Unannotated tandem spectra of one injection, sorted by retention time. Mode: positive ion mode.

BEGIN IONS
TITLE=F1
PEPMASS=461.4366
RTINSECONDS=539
207.0867 8
283.0906 4
285.1526 5
299.1137 5
425.3060 24
426.2835 8
442.1749 6
443.2645 100
444.2855 33
445.2285 5
END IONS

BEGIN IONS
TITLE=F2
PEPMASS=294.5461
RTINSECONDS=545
142.0843 16
149.1628 15
161.1972 22
238.2091 13
259.2109 31
264.2059 50
275.1864 27
276.2946 100
277.1831 26
279.1289 29
END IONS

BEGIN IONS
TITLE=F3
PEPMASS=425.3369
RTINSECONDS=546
211.1517 66
267.1450 13
269.1922 86
270.1558 14
337.1855 14
389.2735 15
395.2393 14
396.2963 15
407.2353 100
408.2533 35
END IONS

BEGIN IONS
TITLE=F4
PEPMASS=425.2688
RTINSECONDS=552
211.1484 40
269.1794 44
353.1393 19
377.1991 30
393.2208 29
395.2685 22
405.2315 100
406.2237 38
407.2524 67
408.3122 16
END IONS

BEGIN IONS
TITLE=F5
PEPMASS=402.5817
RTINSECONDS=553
145.9652 93
291.0208 58
300.2782 74
309.1057 40
354.9825 100
374.4071 47
384.3223 68
385.1827 55
386.2666 61
391.2114 45
END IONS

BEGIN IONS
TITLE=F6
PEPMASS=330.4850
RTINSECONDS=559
257.2251 7
263.2404 11
282.2115 13
285.1467 7
294.3053 97
295.2432 10
308.9456 11
312.2389 100
313.3005 22
327.8656 10
END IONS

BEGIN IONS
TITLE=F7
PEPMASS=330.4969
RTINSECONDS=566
187.0108 14
294.2950 83
295.2041 23
300.1496 21
306.8858 47
308.0530 34
308.9262 33
311.1353 14
312.2235 100
318.1782 15
END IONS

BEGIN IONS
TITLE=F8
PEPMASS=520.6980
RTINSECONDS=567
184.0570 100
185.0723 6
502.2997 79
503.2974 21
504.2338 3
506.9698 11
508.0490 3
END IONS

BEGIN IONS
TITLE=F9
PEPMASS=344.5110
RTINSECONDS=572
264.1044 3
279.8990 4
282.2545 38
283.3059 6
300.2612 100
301.3137 16
308.2817 6
326.2631 53
327.2379 12
328.2155 3
END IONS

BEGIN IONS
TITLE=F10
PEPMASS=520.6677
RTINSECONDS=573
184.0672 62
185.0608 5
463.0208 8
479.0450 9
479.9864 4
502.3106 65
503.3220 20
505.0090 6
506.9787 100
507.9774 30
END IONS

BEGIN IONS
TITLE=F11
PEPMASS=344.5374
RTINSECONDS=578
233.1306 5
244.9050 5
282.2708 29
283.3085 4
300.2582 100
301.3181 10
308.2652 10
315.1676 4
325.1573 7
326.2813 50
END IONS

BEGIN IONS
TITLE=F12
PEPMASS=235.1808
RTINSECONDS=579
131.0716 11
159.0733 21
163.0508 13
165.0490 12
173.1132 16
189.0736 72
191.0730 81
192.0267 26
193.0835 28
217.0527 100
END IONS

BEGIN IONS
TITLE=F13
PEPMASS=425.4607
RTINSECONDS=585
169.0967 18
171.1124 26
209.1570 11
227.1335 18
229.1345 100
230.1025 16
267.1362 24
337.1576 17
407.2699 77
408.2100 20
END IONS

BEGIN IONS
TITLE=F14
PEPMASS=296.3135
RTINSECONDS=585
121.1412 3
163.1383 3
170.1095 4
195.1732 4
233.1777 4
243.2187 12
261.1997 21
278.2274 5
279.1982 100
280.1546 11
END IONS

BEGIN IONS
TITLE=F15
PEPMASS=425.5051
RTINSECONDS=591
171.1161 14
211.1038 18
229.1467 24
267.1769 17
319.1464 21
389.2418 100
390.2049 26
406.2920 15
407.2767 49
408.2870 13
END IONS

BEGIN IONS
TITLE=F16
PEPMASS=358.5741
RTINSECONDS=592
102.1270 89
103.1235 7
265.2236 4
266.3256 5
282.2798 37
283.2163 10
300.2428 100
301.2414 21
340.3403 43
341.3056 7
END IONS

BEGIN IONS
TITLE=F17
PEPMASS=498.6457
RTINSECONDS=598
236.1096 11
480.2906 100
481.3169 34
482.3751 10
END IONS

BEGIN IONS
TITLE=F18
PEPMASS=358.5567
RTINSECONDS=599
102.1003 54
282.2772 16
283.2268 25
300.3144 66
311.3574 100
312.1477 20
321.1551 23
339.2489 33
340.3360 34
341.1126 16
END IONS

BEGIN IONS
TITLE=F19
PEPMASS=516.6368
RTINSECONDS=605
228.1419 14
260.1432 25
326.2928 21
382.2754 15
400.3069 12
484.3457 100
485.4050 38
497.2451 17
498.3857 40
500.2531 20
END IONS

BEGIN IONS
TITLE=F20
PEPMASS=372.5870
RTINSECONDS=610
116.1544 61
117.0918 10
253.1503 3
265.2072 4
282.3169 39
283.3431 6
300.2670 100
301.2892 17
354.3025 38
355.4019 8
END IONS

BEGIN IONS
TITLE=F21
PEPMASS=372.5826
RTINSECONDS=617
116.1488 38
282.2662 26
283.2294 100
284.2199 21
300.2824 58
301.2793 9
310.2478 4
325.3897 6
354.3354 23
355.3939 6
END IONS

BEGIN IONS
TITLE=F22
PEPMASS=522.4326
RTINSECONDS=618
184.0698 45
463.0350 3
479.0101 3
502.3150 3
504.3076 100
505.3022 35
506.4263 4
506.9897 38
507.9846 15
END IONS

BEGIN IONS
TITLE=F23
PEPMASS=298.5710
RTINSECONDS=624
268.2096 81
270.4280 100
281.2407 51
END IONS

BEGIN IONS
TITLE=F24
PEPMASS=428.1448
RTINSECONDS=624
267.1910 13
286.1226 10
309.2839 96
366.3090 10
390.2698 12
391.3005 24
408.2420 57
409.2596 100
410.2665 65
411.2764 24
END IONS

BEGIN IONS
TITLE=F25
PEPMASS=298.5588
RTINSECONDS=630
123.0430 11
186.9902 6
245.1004 11
261.2157 9
263.2406 7
271.3137 9
279.2381 100
280.1608 40
281.1971 16
282.1321 8
END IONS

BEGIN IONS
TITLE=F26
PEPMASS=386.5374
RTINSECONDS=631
130.1346 100
131.1408 8
282.2305 23
297.2819 8
300.2476 74
301.3235 7
324.3040 23
325.2462 9
368.3256 40
369.3252 8
END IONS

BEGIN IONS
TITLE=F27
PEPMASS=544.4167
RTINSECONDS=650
175.1389 14
215.1180 17
283.2901 18
284.3364 17
377.3078 100
378.2702 45
393.2577 9
411.2785 14
525.2930 9
529.2638 25
END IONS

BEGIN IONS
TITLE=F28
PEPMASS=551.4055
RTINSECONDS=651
296.1827 49
300.2309 20
343.1666 34
393.1393 20
425.1869 100
465.1518 34
510.1830 45
532.2600 35
533.2444 46
534.3054 41
END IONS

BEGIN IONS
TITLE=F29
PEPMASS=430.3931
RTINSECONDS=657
287.1749 4
311.2941 100
312.2929 26
313.2699 4
393.2985 2
411.2381 20
412.2482 6
END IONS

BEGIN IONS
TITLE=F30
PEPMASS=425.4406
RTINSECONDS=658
267.1399 19
268.1495 19
283.1106 22
285.1298 31
300.2239 41
324.2912 21
379.0875 20
406.2372 36
407.2056 100
408.2579 44
END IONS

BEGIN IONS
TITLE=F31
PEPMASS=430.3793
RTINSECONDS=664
172.1134 5
174.1244 11
300.2788 10
311.2772 100
312.3257 22
394.3069 4
410.2939 3
411.2348 40
412.3311 21
413.1736 4
END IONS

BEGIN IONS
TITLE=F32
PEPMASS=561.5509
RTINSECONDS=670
233.0824 100
478.2094 26
480.1642 22
517.2391 22
538.2263 26
538.6814 26
540.1401 21
542.2430 25
543.1793 61
544.1602 39
END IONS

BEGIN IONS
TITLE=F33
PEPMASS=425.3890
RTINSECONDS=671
263.1100 5
265.1648 6
281.1890 9
283.1299 12
365.1617 59
366.1903 17
389.2470 23
390.2751 9
407.2475 100
408.2772 25
END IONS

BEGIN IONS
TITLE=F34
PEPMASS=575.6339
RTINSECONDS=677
239.1307 3
411.3356 3
455.3016 100
456.3034 33
457.2770 8
471.2927 3
494.3130 2
495.2852 22
496.2965 4
556.2020 3
END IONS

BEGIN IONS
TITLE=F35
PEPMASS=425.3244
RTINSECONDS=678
227.1223 8
283.1371 9
337.1693 9
365.2593 16
379.2107 11
389.2133 15
405.2130 17
406.1955 8
407.2501 100
408.2375 31
END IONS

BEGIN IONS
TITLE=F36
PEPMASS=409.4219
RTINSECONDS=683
213.1286 39
251.1568 15
265.1837 14
267.1694 100
268.1490 21
295.1838 14
309.1995 53
310.1755 16
321.1678 39
391.2494 30
END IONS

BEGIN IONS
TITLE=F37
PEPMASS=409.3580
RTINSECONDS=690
213.1545 19
265.1437 10
267.1250 100
268.1491 28
309.1481 18
321.1542 17
334.0530 23
335.1448 21
378.1654 15
391.2344 20
END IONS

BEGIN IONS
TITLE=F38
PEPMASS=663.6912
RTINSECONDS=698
663.3840 100
663.6155 13
END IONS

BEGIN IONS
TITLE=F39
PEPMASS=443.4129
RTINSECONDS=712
186.1980 100
187.1410 12
251.0643 5
282.2528 18
300.2578 58
301.2875 7
406.3738 5
408.1830 5
424.3739 18
426.3219 5
END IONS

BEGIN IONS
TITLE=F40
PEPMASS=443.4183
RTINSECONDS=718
186.1994 100
232.1605 12
283.1132 14
300.3174 35
319.1084 19
381.2159 8
405.2757 10
423.2068 52
424.3415 41
425.2707 50
END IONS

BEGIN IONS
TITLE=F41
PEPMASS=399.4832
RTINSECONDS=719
140.0742 5
142.0472 5
265.2436 10
350.2927 100
351.3228 31
366.2822 9
379.2935 5
380.3148 51
381.2631 19
382.2975 5
END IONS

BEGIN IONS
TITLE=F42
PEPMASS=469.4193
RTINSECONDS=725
212.0257 15
267.3370 9
299.1095 18
318.1964 14
325.1706 100
326.0649 8
395.3315 9
451.2798 16
452.2999 10
453.2954 9
END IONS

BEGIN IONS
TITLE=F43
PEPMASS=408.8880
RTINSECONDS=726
211.1487 60
265.1362 14
267.1702 30
269.1661 100
270.1783 18
283.1724 13
381.2798 23
389.2133 14
391.2461 47
392.2610 16
END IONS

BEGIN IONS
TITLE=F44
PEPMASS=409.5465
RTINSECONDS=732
211.1639 55
212.0942 9
225.1384 8
245.1323 10
251.1075 7
252.1112 6
267.1359 11
269.1299 100
270.1321 17
391.2563 27
END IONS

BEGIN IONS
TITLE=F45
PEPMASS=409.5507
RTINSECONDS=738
199.1575 10
211.1582 76
212.1081 12
245.0763 8
251.2045 9
269.1538 100
270.1421 25
285.1721 13
391.2446 32
393.2656 10
END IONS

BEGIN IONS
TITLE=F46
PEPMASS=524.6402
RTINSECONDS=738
313.2907 79
314.2662 15
331.2464 10
357.7414 10
359.2212 100
359.7032 35
360.1845 38
360.6679 17
361.1621 8
479.2022 8
END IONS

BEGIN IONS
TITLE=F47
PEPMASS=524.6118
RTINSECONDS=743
313.2639 95
314.2652 13
331.2728 9
357.7519 6
358.2518 6
359.2020 100
359.6739 41
360.1817 36
360.6934 16
361.2021 12
END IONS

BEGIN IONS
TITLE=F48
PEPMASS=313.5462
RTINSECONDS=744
109.1314 88
111.0689 23
123.1628 66
125.1070 20
137.1458 51
238.9334 21
239.2094 43
257.2330 100
294.2057 26
295.0308 22
END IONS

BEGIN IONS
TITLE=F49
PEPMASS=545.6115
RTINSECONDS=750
210.1440 44
398.3046 30
501.1906 55
503.2471 40
525.6455 40
526.2855 58
527.2491 60
528.2878 100
528.7349 44
529.1548 35
END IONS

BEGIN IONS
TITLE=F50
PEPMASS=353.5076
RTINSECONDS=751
107.1469 41
212.1158 35
226.0395 34
282.0530 38
324.2718 51
334.1656 100
335.0344 31
350.1469 32
351.2405 52
351.9172 72
END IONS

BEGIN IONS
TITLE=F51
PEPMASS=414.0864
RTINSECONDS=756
272.9950 6
285.1562 7
286.1250 15
287.1383 4
288.1244 4
342.1281 4
394.2812 12
395.2764 100
396.3592 67
397.3298 6
END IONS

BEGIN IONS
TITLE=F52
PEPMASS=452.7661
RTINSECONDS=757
184.2347 5
312.3749 44
313.3560 9
433.2387 100
434.2362 31
435.2393 4
END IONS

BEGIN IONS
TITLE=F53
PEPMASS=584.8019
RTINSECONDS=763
268.2786 21
269.2863 6
326.2443 22
506.4863 33
507.4330 10
524.4819 100
525.4703 36
566.4634 84
567.4382 35
568.5376 8
END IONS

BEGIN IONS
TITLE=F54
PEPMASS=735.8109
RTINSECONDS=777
312.1913 5
688.6380 4
699.3831 4
715.4188 5
715.6109 4
716.5029 6
717.4855 5
718.4235 11
719.2103 5
734.1447 100
END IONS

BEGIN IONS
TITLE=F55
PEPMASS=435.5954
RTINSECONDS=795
265.1630 38
359.2246 40
377.2714 41
391.1429 52
400.3552 38
406.3557 45
416.2958 45
418.2750 100
426.2817 44
433.1914 33
END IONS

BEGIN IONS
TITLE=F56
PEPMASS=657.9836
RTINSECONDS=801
300.3376 11
339.3055 10
381.2979 23
382.3218 7
399.3120 6
603.4618 11
621.5490 27
622.4979 11
639.5261 100
640.5052 47
END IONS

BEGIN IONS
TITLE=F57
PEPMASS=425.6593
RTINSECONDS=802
267.1679 17
283.1520 26
301.1782 18
379.2522 30
380.2529 19
381.2642 42
391.2607 38
407.2163 38
408.3251 19
409.2852 100
END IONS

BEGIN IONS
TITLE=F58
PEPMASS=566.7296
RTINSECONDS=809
341.2979 81
342.2943 20
385.7234 12
386.2278 10
387.2395 100
387.7257 44
388.2078 44
388.7032 21
389.2175 7
507.2099 9
END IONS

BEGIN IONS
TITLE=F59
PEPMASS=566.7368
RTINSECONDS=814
341.3148 68
342.2856 13
387.2575 100
387.7388 32
388.2233 41
388.7144 24
389.2311 7
415.1780 6
507.2242 9
551.3320 24
END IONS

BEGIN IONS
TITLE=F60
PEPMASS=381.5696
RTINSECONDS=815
213.1195 28
225.0841 22
237.1157 30
257.0874 25
297.2095 24
311.0530 34
321.2349 21
339.0871 71
362.3320 47
363.2744 100
END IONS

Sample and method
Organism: Fungi
MS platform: amaZon X
Preparation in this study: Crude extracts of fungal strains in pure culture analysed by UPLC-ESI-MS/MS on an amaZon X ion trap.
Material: crude extract of pure fungal culture
Method: UPLC-ESI-MS/MS, amaZon X
Setting: root endosphere isolate
Title: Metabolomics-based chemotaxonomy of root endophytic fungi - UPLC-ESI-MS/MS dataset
